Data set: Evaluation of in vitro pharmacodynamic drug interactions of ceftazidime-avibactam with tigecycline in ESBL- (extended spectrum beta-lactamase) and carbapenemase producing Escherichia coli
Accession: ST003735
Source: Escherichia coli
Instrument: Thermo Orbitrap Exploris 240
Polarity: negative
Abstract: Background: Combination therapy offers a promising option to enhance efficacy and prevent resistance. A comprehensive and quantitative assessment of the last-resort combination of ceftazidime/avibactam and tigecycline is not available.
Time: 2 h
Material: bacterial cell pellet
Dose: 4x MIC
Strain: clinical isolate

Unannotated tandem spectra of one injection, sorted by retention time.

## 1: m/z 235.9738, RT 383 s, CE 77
59.014	100
70.579	7
85.382	8
137.940	8
154.058	34

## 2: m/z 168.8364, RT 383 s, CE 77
43.022	1
45.060	1
48.047	2
53.920	2
168.837	100

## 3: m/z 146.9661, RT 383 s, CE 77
45.993	4
61.988	100

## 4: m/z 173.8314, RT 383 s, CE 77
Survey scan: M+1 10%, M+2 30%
43.416	23
58.452	27
61.989	84
67.227	24
104.493	25
173.832	100

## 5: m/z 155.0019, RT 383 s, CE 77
48.999	100
58.537	39
60.547	41
61.570	33
64.320	45
64.499	40
69.835	40
71.128	43
74.127	41

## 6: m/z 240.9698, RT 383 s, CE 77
59.014	100
78.969	11
117.147	11
125.135	12
125.831	12
140.886	13

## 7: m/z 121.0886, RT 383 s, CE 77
69.248	7
97.928	7
121.089	100

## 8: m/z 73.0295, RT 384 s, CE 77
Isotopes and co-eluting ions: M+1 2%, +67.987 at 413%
67.330	5
73.030	100

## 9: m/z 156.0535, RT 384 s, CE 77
49.995	100
52.793	12
77.502	14
85.748	12
95.482	14
105.490	11
129.429	13
131.956	13

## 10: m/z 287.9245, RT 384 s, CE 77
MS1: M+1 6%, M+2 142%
59.014	90
118.487	66
126.619	58
155.430	60
162.828	73
214.687	67
244.555	58
251.949	100

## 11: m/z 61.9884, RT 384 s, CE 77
45.994	7
61.988	100

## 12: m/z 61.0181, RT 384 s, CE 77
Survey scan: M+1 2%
61.018	100

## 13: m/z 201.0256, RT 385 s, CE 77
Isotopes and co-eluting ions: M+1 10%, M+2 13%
59.014	100
61.988	6
157.036	5
201.026	5

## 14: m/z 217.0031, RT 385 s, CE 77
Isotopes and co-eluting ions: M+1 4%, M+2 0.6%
59.014	100
174.993	31
217.004	7

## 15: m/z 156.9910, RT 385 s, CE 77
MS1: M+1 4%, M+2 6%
49.152	6
59.014	100
62.501	6

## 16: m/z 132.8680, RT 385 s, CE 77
132.868	100

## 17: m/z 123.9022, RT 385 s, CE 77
68.954	8
72.978	7
123.902	100

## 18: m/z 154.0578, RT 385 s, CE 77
48.000	100
154.058	5

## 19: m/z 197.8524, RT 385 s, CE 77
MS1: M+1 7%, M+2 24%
61.988	100

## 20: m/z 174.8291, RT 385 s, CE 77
70.689	4
113.456	4
174.829	100

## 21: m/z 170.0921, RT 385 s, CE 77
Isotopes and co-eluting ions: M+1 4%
72.009	61
89.923	13
109.076	17
153.066	100
170.092	47

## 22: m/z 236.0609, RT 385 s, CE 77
52.057	10
59.014	100
138.170	9
154.058	25

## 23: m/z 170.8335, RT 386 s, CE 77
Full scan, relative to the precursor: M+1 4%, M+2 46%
41.026	1
49.161	1
55.707	1
106.401	1
170.834	100

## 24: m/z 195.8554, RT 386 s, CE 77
45.994	6
61.988	100
195.856	3

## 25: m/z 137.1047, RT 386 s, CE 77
41.222	2
75.574	2
137.105	100

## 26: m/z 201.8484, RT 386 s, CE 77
59.014	97
60.017	9
61.988	100
151.918	6
160.018	6

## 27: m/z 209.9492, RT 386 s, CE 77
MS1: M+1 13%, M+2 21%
48.643	11
61.828	8
61.989	100
108.223	9
129.451	9
209.948	11

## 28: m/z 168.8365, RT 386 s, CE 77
41.292	1
43.115	1
45.955	1
61.932	1
89.202	1
104.753	1
168.837	100

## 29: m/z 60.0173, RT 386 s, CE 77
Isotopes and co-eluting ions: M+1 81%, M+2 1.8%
59.014	1
60.017	100

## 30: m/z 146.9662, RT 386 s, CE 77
45.994	4
61.988	100

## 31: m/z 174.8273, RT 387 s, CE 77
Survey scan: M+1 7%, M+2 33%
43.712	4
59.014	6
78.581	4
90.621	5
174.829	100

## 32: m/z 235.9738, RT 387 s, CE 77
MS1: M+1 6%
59.014	100
63.785	8
154.058	15

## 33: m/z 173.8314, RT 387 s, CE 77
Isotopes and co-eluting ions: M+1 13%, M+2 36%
52.829	24
61.989	34
75.955	27
173.832	100

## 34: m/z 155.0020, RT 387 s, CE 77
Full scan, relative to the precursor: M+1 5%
53.179	100
80.948	93
91.202	87
95.477	93

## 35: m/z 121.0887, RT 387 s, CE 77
77.605	7
107.252	7
121.089	100

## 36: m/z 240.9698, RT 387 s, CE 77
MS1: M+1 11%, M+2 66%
50.094	15
57.482	14
59.014	100

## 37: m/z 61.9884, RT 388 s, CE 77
45.994	7
61.988	100

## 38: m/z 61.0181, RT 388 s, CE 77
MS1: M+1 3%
61.018	100

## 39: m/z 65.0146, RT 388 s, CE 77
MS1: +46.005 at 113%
43.805	8
65.015	100

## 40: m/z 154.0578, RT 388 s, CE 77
48.000	100
154.058	4

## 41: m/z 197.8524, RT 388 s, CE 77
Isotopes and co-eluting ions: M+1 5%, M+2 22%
61.988	100
197.852	3

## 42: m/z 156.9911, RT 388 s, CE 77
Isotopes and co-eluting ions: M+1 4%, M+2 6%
59.014	100
60.053	5
66.888	5

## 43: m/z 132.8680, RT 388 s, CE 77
40.587	2
50.325	2
123.144	3
123.797	2
132.868	100

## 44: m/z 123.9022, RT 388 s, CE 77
50.106	7
80.317	6
95.129	8
108.247	7
123.902	100

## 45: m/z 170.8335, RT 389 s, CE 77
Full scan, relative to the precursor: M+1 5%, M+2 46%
67.396	1
89.024	1
170.833	100

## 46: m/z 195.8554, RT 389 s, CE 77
45.994	3
61.988	100

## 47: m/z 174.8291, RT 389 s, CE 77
44.190	4
51.207	4
66.259	4
68.461	4
150.421	4
174.829	100

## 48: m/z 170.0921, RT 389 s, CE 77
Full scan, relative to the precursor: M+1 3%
72.009	32
109.076	18
123.860	14
153.066	100
170.093	55

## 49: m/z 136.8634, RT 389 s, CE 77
120.047	7
136.863	100

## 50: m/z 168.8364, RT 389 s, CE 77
93.886	2
138.104	2
157.848	1
168.837	100

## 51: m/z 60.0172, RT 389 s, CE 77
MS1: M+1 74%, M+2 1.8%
60.017	100

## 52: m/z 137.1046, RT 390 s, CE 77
83.089	3
84.104	2
95.044	2
137.105	100

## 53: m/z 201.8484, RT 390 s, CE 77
59.014	76
60.017	11
61.988	100
73.847	5
81.148	6
85.257	5
92.564	6

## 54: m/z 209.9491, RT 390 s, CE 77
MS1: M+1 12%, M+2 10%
59.947	11
61.988	100
166.793	12
209.950	21

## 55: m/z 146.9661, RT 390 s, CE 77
45.993	4
61.988	100

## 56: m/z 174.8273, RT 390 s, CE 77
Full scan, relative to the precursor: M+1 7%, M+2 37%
41.431	4
43.032	5
46.549	5
57.951	5
79.791	4
174.829	100

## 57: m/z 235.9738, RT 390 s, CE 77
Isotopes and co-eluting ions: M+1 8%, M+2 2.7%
59.014	100
71.974	10
87.050	10
93.059	12
154.058	14
156.170	9
171.126	9

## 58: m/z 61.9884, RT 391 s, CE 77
45.994	6
61.988	100

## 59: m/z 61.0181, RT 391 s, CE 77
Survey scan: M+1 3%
61.018	100

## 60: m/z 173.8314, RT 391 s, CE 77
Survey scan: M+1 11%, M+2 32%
44.560	28
60.003	26
61.988	52
173.832	100

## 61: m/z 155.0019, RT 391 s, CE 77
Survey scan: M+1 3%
49.421	76
52.235	74
57.626	88
69.315	93
79.889	72
94.363	88
101.941	88
114.446	100
147.359	76

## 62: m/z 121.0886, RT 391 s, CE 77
94.977	7
104.044	9
121.089	100

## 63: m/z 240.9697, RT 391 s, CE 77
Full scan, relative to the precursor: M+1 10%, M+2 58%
59.014	100
115.175	12
126.731	13
159.615	16

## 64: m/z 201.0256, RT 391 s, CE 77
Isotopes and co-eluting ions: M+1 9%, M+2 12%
59.014	100
61.989	4
157.036	7
201.026	9

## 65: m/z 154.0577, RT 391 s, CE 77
48.000	100

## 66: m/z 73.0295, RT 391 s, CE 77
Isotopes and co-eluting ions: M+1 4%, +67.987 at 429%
73.030	100

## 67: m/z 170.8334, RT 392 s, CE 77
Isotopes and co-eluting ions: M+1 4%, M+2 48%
53.732	1
89.025	1
139.810	1
170.833	100

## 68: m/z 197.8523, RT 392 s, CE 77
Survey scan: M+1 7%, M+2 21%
45.994	4
61.988	100

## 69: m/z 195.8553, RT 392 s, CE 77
45.994	5
61.988	100

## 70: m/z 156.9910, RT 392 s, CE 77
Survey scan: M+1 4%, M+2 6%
59.014	100
63.249	6
70.673	6
81.735	6
82.739	6
85.005	6

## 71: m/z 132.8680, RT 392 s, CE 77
63.544	3
132.868	100

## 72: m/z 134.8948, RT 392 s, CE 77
52.082	6
74.899	6
99.926	12
134.895	100

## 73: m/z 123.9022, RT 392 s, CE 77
57.087	6
71.883	6
80.912	6
123.902	100

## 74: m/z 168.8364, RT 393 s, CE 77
40.321	2
40.743	2
46.858	1
49.505	1
81.851	2
94.863	2
114.262	2
130.549	1
156.365	2
168.837	100

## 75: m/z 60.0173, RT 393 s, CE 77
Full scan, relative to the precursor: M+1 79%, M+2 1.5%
59.014	1
60.017	100

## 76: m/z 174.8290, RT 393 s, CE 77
42.996	4
59.014	6
145.857	5
165.978	4
174.829	100

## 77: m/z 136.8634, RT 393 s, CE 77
47.028	8
47.030	8
136.863	100

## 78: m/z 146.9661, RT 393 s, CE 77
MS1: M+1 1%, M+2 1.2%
45.994	4
61.988	100

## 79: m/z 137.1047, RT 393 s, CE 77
71.075	2
137.105	100

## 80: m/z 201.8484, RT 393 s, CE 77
52.080	6
58.087	7
59.014	67
60.018	8
61.988	100
163.914	7

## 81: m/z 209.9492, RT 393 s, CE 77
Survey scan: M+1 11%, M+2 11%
47.348	11
47.891	10
47.894	9
50.791	9
59.305	12
61.988	100
77.293	9
131.400	11
146.455	10
209.950	20

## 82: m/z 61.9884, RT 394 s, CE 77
45.994	7
61.988	100

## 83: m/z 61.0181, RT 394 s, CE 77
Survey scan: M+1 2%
61.018	100

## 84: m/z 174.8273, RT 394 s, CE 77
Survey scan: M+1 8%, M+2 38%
46.446	4
46.778	4
47.214	4
47.355	4
53.818	4
84.724	4
104.836	4
118.775	4
174.829	100

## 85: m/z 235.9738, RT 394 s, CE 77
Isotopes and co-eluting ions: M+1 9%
50.524	10
59.014	100
136.824	13
199.517	10

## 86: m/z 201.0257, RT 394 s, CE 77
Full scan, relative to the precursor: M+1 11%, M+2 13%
59.014	100
61.989	4
157.036	6
201.026	8

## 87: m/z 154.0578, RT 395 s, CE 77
48.000	100
154.057	3

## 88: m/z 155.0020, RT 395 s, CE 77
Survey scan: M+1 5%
41.308	100
64.950	97
120.962	95

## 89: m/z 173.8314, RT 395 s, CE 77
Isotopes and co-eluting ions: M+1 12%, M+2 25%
44.796	35
60.564	40
61.989	91
101.745	39
173.832	100

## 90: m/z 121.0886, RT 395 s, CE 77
56.962	6
68.969	6
121.089	100

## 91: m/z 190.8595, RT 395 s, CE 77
43.924	38
49.130	34
51.258	30
52.861	32
57.095	33
67.098	39
69.815	29
70.170	28
144.867	100
154.577	31

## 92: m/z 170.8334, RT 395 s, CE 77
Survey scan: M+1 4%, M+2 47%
56.876	1
58.074	1
89.025	1
93.309	1
102.828	1
115.358	1
170.834	100

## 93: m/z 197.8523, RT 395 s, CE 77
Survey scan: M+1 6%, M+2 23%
61.988	100

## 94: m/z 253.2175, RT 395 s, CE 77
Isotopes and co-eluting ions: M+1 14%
196.010	6
253.218	100

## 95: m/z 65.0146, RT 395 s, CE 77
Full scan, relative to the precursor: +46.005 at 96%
65.015	100

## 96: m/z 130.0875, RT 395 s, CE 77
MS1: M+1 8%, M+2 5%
56.212	10
130.088	100

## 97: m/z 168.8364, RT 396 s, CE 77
53.020	2
115.399	2
141.490	2
168.836	100

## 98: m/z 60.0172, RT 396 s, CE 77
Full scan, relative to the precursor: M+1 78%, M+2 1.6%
59.014	1
60.017	100

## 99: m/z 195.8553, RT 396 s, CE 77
45.994	4
61.988	100

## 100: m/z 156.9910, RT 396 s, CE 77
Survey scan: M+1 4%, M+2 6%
42.860	5
59.014	100
85.081	6
116.363	6
149.697	6
